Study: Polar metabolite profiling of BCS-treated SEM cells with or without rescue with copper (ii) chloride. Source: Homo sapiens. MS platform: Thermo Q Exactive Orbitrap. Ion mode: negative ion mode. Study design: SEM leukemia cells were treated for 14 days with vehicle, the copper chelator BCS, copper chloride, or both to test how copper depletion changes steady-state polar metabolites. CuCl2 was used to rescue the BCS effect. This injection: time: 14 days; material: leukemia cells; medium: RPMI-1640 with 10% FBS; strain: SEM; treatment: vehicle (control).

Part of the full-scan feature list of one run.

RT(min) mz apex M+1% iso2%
4.33 340.954 1.3e6 - -
4.38 260.007 1.8e6 - -
4.40 241.975 1.5e6 - -
4.40 78.906 1.4e6 - -
4.42 88.107 1.9e6 - -
4.45 286.971 1.7e6 - -
4.45 275.013 1.3e6 - -
4.47 307.129 1.6e6 - -
4.50 243.989 1.7e6 - -
4.52 306.843 1.4e6 - -
4.52 273.966 1.0e6 - -
4.54 353.975 1.9e6 - -
4.54 139.029 1.8e6 - -
4.54 258.874 1.5e6 - -
4.56 259.949 8.6e5 - -
4.57 259.872 1.5e6 - -
4.59 391.180 1.8e6 - -
4.64 88.107 2.0e6 - -
4.64 154.996 1.8e6 - -
4.69 78.906 1.6e6 - -
4.74 398.804 1.8e6 - -
4.76 261.194 1.1e6 - -
4.81 138.942 1.9e6 - -
4.81 263.973 1.4e6 - -
4.83 273.965 8.9e5 - -
5.00 273.965 7.5e5 - -
5.03 243.988 1.7e6 - -
5.03 75.009 1.6e6 - -
5.05 398.809 1.9e6 - -
5.05 255.980 1.5e6 - -
5.05 307.127 1.4e6 - -
5.07 259.095 1.5e6 - -
5.10 391.178 1.7e6 - -
5.10 263.972 1.5e6 - -
5.10 108.003 1.2e6 - -
5.18 88.108 1.9e6 - -
5.22 75.009 1.5e6 - -
5.24 260.013 1.7e6 - -
5.24 396.176 1.2e6 - -
5.25 307.128 1.8e6 - -
